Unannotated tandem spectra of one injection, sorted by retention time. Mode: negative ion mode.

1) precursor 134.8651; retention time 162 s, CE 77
41.0146, 3 / 41.9986, 1 / 64.0068, 1 / 65.0146, 23 / 66.0098, 12 / 68.0255, 2 / 92.0256, 100 / 99.9258, 2 / 106.0288, 1 / 133.0159, 2 / 134.8656, 26

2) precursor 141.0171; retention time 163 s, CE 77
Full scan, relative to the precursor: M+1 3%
53.0013, 1 / 59.0139, 100 / 111.1282, 1

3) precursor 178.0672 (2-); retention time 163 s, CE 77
79.9575, 100 / 80.9654, 5 / 142.1248, 4 / 178.0677, 11 / 183.8687, 4 / 191.0782, 4 / 232.5134, 3 / 277.8404, 4

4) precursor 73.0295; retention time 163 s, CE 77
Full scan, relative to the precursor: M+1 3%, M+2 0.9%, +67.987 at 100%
68.3699, 3 / 73.0296, 100

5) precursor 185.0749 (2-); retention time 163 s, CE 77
64.7000, 1 / 79.4782, 2 / 79.9575, 100 / 93.9738, 2 / 106.9812, 2 / 122.0044, 2 / 141.0929, 3 / 185.0747, 22 / 202.0950, 1 / 205.0909, 2 / 219.1086, 2 / 233.1241, 2 / 247.1384, 3

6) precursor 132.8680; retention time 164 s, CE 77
48.9814, 2 / 65.0146, 2 / 112.1162, 1 / 127.0250, 1 / 130.9127, 1 / 132.8681, 100

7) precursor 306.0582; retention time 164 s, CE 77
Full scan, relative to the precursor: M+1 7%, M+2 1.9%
61.9885, 100 / 63.0236, 6 / 63.3055, 6 / 108.7445, 5 / 143.2828, 8 / 143.3797, 7 / 244.3548, 6 / 244.6973, 5

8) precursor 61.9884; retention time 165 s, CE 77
45.9935, 8 / 61.9885, 100

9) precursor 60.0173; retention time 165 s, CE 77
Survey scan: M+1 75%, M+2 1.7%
59.0139, 1 / 59.9856, 1 / 60.0173, 100

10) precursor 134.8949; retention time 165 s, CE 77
41.0146, 2 / 41.9985, 1 / 64.0068, 2 / 65.0146, 21 / 66.0099, 10 / 68.0255, 1 / 92.0256, 100 / 133.0155, 2 / 134.8948, 7

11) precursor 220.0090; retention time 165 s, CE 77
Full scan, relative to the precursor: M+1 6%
61.9884, 59 / 65.0146, 12 / 93.0450, 10 / 135.0315, 100 / 147.0090, 10

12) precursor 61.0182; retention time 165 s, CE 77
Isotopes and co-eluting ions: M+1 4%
61.0182, 100

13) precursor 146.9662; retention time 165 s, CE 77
45.9934, 7 / 48.8948, 3 / 61.9885, 100 / 82.8052, 4

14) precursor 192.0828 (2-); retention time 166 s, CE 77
62.0358, 2 / 72.6376, 1 / 79.9575, 100 / 80.9655, 2 / 104.8312, 2 / 106.9811, 2 / 122.0043, 2 / 163.0444, 2 / 192.0829, 17 / 205.0905, 2 / 205.5299, 2 / 206.5205, 1 / 219.1054, 2 / 261.1538, 2

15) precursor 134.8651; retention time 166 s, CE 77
41.0146, 2 / 41.9986, 1 / 64.0068, 2 / 65.0146, 21 / 66.0098, 11 / 68.0256, 1 / 92.0256, 100 / 106.0286, 1 / 133.0158, 2 / 134.8658, 11

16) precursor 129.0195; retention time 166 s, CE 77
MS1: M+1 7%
85.0296, 100 / 129.0195, 17

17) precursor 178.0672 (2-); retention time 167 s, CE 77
79.9575, 100 / 87.6818, 3 / 92.5366, 3 / 95.5447, 3 / 96.2337, 3 / 106.9807, 4 / 178.0672, 9 / 212.2489, 3 / 311.6580, 3

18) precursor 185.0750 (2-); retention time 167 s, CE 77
61.0895, 2 / 79.9575, 100 / 80.9655, 3 / 93.7122, 2 / 106.9814, 3 / 113.5750, 1 / 122.0047, 1 / 137.1602, 1 / 149.0283, 2 / 163.0434, 2 / 185.0751, 17 / 193.5579, 2 / 247.1380, 3 / 261.1535, 3

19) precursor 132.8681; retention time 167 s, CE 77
65.0147, 5 / 83.0877, 2 / 95.0284, 2 / 106.0413, 3 / 132.8681, 100

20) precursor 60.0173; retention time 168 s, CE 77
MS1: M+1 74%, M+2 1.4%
60.0173, 100

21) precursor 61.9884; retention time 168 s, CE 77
45.9935, 8 / 61.9885, 100

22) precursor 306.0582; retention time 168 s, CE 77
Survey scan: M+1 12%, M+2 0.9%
50.8666, 8 / 61.9885, 100 / 90.3650, 7 / 144.9163, 7 / 163.9436, 9

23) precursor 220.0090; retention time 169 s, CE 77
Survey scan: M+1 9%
61.9886, 67 / 66.0099, 8 / 92.0260, 19 / 135.0315, 100

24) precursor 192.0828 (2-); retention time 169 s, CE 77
79.9575, 100 / 80.9654, 3 / 106.9811, 3 / 122.0047, 2 / 136.0197, 2 / 192.0835, 16 / 198.5040, 2 / 219.1081, 2 / 224.3140, 2 / 233.1244, 2 / 247.1382, 3 / 261.1530, 2 / 275.1707, 2 / 347.8029, 2

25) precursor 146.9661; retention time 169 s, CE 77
40.6135, 3 / 45.9936, 4 / 47.8702, 2 / 61.9884, 100 / 73.5003, 2 / 119.6395, 3

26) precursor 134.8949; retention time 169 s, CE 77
41.0146, 2 / 64.0068, 2 / 65.0146, 22 / 66.0099, 11 / 68.0256, 1 / 92.0256, 100 / 133.0157, 2 / 134.8949, 7

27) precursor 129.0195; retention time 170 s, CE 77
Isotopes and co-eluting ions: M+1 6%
85.0297, 100 / 129.0201, 15

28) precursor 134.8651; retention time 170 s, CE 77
41.0147, 3 / 41.9986, 1 / 64.0068, 1 / 65.0146, 22 / 66.0099, 11 / 68.0256, 1 / 92.0256, 100 / 99.9258, 1 / 133.0160, 2 / 134.8658, 14

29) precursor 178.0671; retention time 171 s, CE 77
79.9575, 100 / 106.9810, 9 / 167.8968, 4 / 178.0673, 7

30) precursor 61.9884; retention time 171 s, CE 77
45.9936, 7 / 61.9885, 100

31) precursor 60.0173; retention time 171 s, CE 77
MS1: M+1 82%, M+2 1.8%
59.9857, 1 / 60.0173, 100

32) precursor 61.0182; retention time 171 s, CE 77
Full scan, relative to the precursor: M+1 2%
61.0182, 100

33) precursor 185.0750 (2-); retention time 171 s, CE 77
52.5337, 1 / 79.4016, 2 / 79.9575, 100 / 80.9655, 3 / 93.9731, 2 / 104.2360, 1 / 106.9812, 4 / 163.0436, 2 / 177.0606, 2 / 180.0023, 2 / 185.0751, 21 / 189.1960, 1 / 219.1064, 2 / 247.1385, 3

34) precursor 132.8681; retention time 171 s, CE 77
48.9503, 1 / 65.0147, 3 / 87.6873, 2 / 132.8681, 100

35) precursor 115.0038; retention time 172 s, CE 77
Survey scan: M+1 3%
71.0140, 100 / 115.0041, 18

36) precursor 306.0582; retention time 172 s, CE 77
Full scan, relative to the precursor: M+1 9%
61.9885, 100 / 99.0632, 25 / 115.2676, 21 / 189.2646, 25 / 192.5246, 23 / 206.6021, 22 / 230.6475, 23 / 292.4441, 23

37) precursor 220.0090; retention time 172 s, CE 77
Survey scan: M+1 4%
52.9623, 18 / 61.9885, 83 / 135.0320, 100 / 147.9257, 19

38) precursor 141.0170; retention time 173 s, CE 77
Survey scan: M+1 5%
59.0139, 100

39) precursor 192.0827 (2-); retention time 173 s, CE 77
53.0660, 2 / 75.7155, 2 / 79.9575, 100 / 104.1132, 3 / 106.9816, 2 / 117.9453, 2 / 127.3488, 2 / 131.4232, 2 / 192.0836, 10 / 263.3993, 2 / 275.1692, 3 / 347.4445, 3

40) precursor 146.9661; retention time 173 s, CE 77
42.3011, 3 / 45.9936, 6 / 46.2296, 3 / 61.9885, 100 / 85.3165, 3 / 90.1330, 3 / 118.5787, 3

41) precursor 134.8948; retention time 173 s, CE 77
41.0145, 3 / 41.9985, 1 / 64.0069, 2 / 65.0146, 24 / 66.0100, 10 / 68.0255, 1 / 92.0256, 100 / 99.9260, 4 / 106.0285, 1 / 133.0158, 2 / 134.8947, 22

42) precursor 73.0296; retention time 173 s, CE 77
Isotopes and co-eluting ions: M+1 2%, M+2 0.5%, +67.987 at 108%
73.0296, 100

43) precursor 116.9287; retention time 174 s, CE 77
61.2275, 4 / 72.2512, 3 / 99.9258, 30 / 116.9287, 100

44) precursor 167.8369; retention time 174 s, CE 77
53.7171, 6 / 78.1846, 6 / 78.9930, 5 / 90.8075, 7 / 132.8681, 100 / 167.8377, 9

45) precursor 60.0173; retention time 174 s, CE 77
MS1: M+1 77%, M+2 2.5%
60.0173, 100

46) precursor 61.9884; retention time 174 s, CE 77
45.9936, 7 / 61.9885, 100

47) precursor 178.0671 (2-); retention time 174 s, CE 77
60.4038, 3 / 79.9575, 100 / 80.9649, 4 / 93.9733, 3 / 106.9813, 8 / 111.5793, 3 / 128.2307, 3 / 135.2328, 3 / 178.0677, 15

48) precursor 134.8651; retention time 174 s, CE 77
41.0147, 3 / 65.0146, 19 / 66.0099, 9 / 92.0256, 100 / 99.9256, 4 / 108.0578, 2 / 134.8656, 82

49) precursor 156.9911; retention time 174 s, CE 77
59.0141, 100 / 64.0436, 12 / 112.9229, 14 / 113.0609, 25

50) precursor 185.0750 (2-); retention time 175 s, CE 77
79.9575, 100 / 80.9655, 2 / 93.9731, 1 / 95.6697, 2 / 106.9812, 3 / 122.0046, 1 / 135.0118, 1 / 177.0602, 2 / 185.0753, 15 / 191.0760, 2 / 219.1075, 3 / 233.1220, 2 / 247.1362, 2 / 261.1526, 2

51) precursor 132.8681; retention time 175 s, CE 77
65.0147, 4 / 108.8601, 1 / 132.8681, 100

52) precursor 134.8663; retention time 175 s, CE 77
44.9860, 1 / 50.9542, 2 / 65.0146, 14 / 66.0098, 6 / 92.0256, 68 / 99.9260, 5 / 134.8656, 100

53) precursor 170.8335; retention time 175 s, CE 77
64.4016, 24 / 65.2778, 23 / 67.5911, 30 / 170.8335, 100

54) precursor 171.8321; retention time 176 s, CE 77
77.9264, 10 / 125.0468, 11 / 130.0876, 44 / 134.8659, 100 / 136.8630, 88 / 171.8320, 24

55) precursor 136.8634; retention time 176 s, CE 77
59.0141, 3 / 64.9703, 13 / 73.0297, 8 / 73.1061, 2 / 79.9575, 100 / 125.0801, 2 / 136.8631, 37

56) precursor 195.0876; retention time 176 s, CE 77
46.0690, 20 / 99.9259, 37 / 106.0414, 51 / 132.8681, 79 / 176.8955, 100

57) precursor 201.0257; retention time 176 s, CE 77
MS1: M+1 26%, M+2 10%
48.5560, 8 / 59.0140, 100 / 59.3858, 8 / 65.5171, 9 / 73.5193, 8 / 90.0896, 10 / 104.2245, 8 / 133.6167, 8

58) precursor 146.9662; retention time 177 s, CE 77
45.9936, 4 / 46.8315, 2 / 61.9885, 100 / 79.2091, 2 / 94.5939, 2

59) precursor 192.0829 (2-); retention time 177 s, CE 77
79.9575, 100 / 141.1781, 4 / 144.3570, 3 / 160.3296, 4 / 192.0831, 12 / 204.1198, 3

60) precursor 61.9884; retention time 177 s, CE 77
45.9935, 6 / 61.9885, 100

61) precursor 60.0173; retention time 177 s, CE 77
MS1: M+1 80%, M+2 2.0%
60.0173, 100

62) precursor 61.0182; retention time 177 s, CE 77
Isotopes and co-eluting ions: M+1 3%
61.0182, 100

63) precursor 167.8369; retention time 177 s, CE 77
42.9558, 4 / 76.8767, 4 / 132.8681, 100 / 167.8373, 15

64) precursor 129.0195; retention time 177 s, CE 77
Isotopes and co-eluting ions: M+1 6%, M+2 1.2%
85.0296, 100 / 129.0198, 11

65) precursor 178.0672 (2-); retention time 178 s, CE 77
65.2409, 2 / 79.9575, 100 / 80.9655, 3 / 106.9813, 5 / 149.0283, 2 / 178.0674, 9 / 187.4295, 2 / 270.0339, 2 / 271.8787, 2 / 330.5418, 2

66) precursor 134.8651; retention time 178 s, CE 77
49.0486, 1 / 63.0705, 2 / 65.0148, 4 / 92.0256, 15 / 99.9260, 5 / 134.8656, 100

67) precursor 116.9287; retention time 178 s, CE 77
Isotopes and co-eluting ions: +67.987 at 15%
45.9614, 4 / 99.9260, 35 / 109.9051, 4 / 116.9288, 100

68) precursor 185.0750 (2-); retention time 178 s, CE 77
57.2787, 1 / 73.8327, 1 / 79.9575, 100 / 80.9654, 2 / 82.7266, 2 / 93.9735, 3 / 106.9811, 2 / 122.0045, 3 / 149.0288, 2 / 163.0450, 2 / 185.0751, 15 / 191.0752, 2 / 203.7247, 1 / 233.1228, 2

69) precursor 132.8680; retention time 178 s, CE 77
44.9313, 2 / 65.0147, 2 / 75.9477, 2 / 132.8682, 100

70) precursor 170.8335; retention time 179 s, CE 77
97.9830, 20 / 141.0693, 23 / 170.8336, 100

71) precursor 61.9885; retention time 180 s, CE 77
45.9935, 6 / 61.9885, 100

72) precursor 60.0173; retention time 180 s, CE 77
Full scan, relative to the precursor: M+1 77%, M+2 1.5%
60.0173, 100

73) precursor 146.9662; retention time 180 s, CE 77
43.8717, 2 / 45.9936, 3 / 61.9885, 100

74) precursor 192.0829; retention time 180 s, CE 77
79.9575, 100 / 93.9733, 5 / 156.8478, 5 / 192.0828, 9

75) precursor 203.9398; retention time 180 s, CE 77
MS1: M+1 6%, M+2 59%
52.2700, 18 / 93.1519, 17 / 95.7498, 17 / 106.0413, 100 / 113.9569, 19 / 114.1591, 21 / 176.2076, 18

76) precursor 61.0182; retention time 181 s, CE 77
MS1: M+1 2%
61.0182, 100

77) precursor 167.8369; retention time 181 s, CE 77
61.8541, 4 / 108.2632, 3 / 132.8681, 100 / 167.8369, 12

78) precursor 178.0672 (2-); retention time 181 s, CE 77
79.9575, 100 / 80.9657, 4 / 83.0907, 2 / 106.9811, 8 / 115.1211, 3 / 121.5159, 3 / 178.0673, 10 / 253.1481, 3 / 288.2880, 3

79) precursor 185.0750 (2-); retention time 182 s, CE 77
52.7647, 2 / 72.2031, 2 / 79.4656, 2 / 79.9575, 100 / 93.9737, 2 / 97.0661, 2 / 106.9812, 2 / 149.0284, 3 / 163.0438, 3 / 185.0751, 12 / 196.1989, 2 / 198.5347, 2 / 233.1228, 3 / 261.1542, 2

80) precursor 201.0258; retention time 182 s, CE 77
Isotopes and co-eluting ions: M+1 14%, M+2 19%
59.0140, 100 / 94.0489, 10 / 169.8727, 7

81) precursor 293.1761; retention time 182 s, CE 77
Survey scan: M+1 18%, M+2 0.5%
71.0142, 3 / 128.1665, 3 / 192.1161, 10 / 193.1590, 4 / 220.1472, 55 / 221.1549, 100 / 236.1053, 55 / 274.8826, 4 / 293.1800, 4

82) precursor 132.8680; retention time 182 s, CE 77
65.0146, 3 / 106.0408, 1 / 132.8681, 100

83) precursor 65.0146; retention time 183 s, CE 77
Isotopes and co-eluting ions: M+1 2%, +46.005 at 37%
54.0079, 2 / 65.0147, 100

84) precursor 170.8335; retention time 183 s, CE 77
45.5199, 24 / 87.4242, 26 / 131.1919, 23 / 170.8337, 100

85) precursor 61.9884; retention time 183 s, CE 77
45.9935, 7 / 61.9885, 100

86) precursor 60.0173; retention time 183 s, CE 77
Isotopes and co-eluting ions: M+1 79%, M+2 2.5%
60.0173, 100

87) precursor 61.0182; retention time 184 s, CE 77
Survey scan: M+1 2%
61.0182, 100

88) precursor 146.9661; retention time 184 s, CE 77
45.9935, 5 / 61.9885, 100

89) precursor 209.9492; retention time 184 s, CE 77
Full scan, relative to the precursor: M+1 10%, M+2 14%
61.9885, 100 / 71.9537, 1 / 86.0593, 1 / 194.9734, 1 / 209.9497, 14

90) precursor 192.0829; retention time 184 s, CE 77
66.9855, 10 / 79.9575, 100 / 106.1170, 8 / 129.8535, 9 / 130.9637, 8 / 163.0427, 9 / 192.0842, 10

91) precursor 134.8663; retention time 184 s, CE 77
69.0344, 2 / 92.0256, 4 / 99.9262, 6 / 101.0197, 2 / 134.8657, 100

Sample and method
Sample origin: Escherichia coli
Instrument: Thermo Orbitrap Exploris 240
Time: 0 h
Treatment: untreated growth control
Material: bacterial cell pellet
Strain: clinical isolate
Dataset: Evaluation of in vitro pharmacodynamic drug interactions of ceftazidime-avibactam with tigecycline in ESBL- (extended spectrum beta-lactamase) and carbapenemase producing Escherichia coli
